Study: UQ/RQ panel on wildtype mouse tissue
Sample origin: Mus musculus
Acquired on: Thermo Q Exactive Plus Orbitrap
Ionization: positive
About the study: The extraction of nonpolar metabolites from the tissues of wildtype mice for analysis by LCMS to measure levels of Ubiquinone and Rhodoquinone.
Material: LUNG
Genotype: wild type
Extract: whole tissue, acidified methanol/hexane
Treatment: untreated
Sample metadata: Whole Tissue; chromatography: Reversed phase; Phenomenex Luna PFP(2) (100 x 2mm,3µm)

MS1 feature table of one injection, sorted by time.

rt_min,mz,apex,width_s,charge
0.62,808.508,1.5e4,4,-
0.63,606.419,4.5e4,1,-
0.63,694.437,1.7e4,1,1
0.63,650.415,3.2e4,1,1
0.63,785.505,2.0e4,2,-
0.64,788.636,4.5e4,6,-
0.64,906.606,2.9e4,6,1
0.64,856.508,2.0e4,5,-
0.64,717.528,2.9e4,6,-
0.64,616.432,2.7e4,1,1
0.64,674.516,1.9e4,3,-
0.64,611.341,1.6e4,2,-
0.64,767.544,4.3e4,7,-
0.64,705.594,2.7e4,7,-
0.64,741.525,2.5e4,1,-
0.64,674.410,2.3e4,2,-
0.65,836.543,3.7e4,1,-
0.65,835.621,2.5e4,5,-
0.65,697.459,1.6e4,3,1
0.65,779.576,2.7e4,7,-
0.65,780.565,1.8e4,7,-
0.65,708.507,1.5e4,3,-
0.65,604.538,1.7e4,6,-
0.66,818.585,3.9e4,6,1
0.66,876.522,1.6e4,4,-
0.66,704.587,3.6e4,8,-
0.66,808.493,1.6e4,2,-
0.66,763.548,4.3e4,7,-
0.66,832.502,2.2e4,5,-
0.66,787.600,2.7e4,8,-
0.67,616.465,4.4e4,2,1
0.67,609.525,2.3e4,6,1
0.67,796.558,2.0e4,4,-
0.67,744.558,2.0e4,5,1
0.67,758.572,1.5e4,7,-
0.67,972.650,2.9e4,2,1
0.67,761.594,2.6e4,7,-
0.67,789.640,2.2e4,4,-
0.68,754.554,3.2e4,7,-
0.68,810.613,3.0e4,7,-
0.68,602.274,2.1e4,3,-
0.68,788.618,3.5e4,7,-
0.68,732.513,2.0e4,1,1
0.68,856.495,1.7e4,1,-
0.69,674.511,4.0e4,4,1
0.69,885.586,3.4e4,2,-
0.70,862.504,1.7e4,1,-
0.70,722.509,3.9e4,12,1
0.70,784.516,2.1e4,3,-
0.70,638.246,3.9e4,1,1
0.70,682.232,1.7e4,1,-
0.71,881.499,2.1e4,3,-
0.71,972.488,2.0e4,2,1
0.71,706.233,2.0e4,1,-
0.71,685.205,1.8e4,193,-
0.71,782.578,1.6e4,4,-
0.71,614.247,3.0e4,2,1
0.71,624.848,1.7e4,1,-
0.71,862.497,3.3e4,2,-
0.71,634.880,3.3e4,1,-
0.71,820.518,3.1e4,4,1
0.71,880.486,1.9e4,2,-
0.71,702.870,1.8e4,1,-
0.71,930.478,1.6e4,2,-
0.71,800.555,2.0e4,9,-
0.72,732.546,2.6e4,2,1
0.72,810.598,2.2e4,2,-
0.72,907.527,1.8e4,2,1
0.72,885.551,2.2e4,3,-
0.72,838.518,2.8e4,3,-
0.72,933.542,2.4e4,4,1
0.72,907.514,1.7e4,2,-
0.73,795.551,4.0e4,1,-
0.73,833.447,1.5e4,5,-
0.74,810.461,2.3e4,2,-
0.74,854.476,1.7e4,3,-
0.74,848.609,1.5e4,2,-
0.75,947.500,2.8e4,3,1
0.75,853.492,2.3e4,4,-
0.75,605.406,2.3e4,2,2
0.75,880.629,1.9e4,1,-
0.75,786.487,2.1e4,5,-
0.75,948.508,1.6e4,1,-
0.75,680.479,1.5e4,4,-
0.76,810.487,2.0e4,2,-
0.76,761.599,1.8e4,3,-
0.76,828.491,2.2e4,3,-
0.76,807.510,1.8e4,4,-
0.77,620.442,1.7e4,1,-
0.77,806.504,3.9e4,3,-
0.78,906.606,3.3e4,54,-
0.78,609.383,1.7e4,1,2
0.78,789.622,1.6e4,4,-
0.78,704.576,2.4e4,2,-
0.79,848.628,1.8e4,3,1
0.79,808.494,1.9e4,5,-
0.80,802.573,1.5e4,5,-
0.81,906.599,3.2e4,1,-
0.81,860.523,2.9e4,3,1
0.81,705.590,1.8e4,1,-
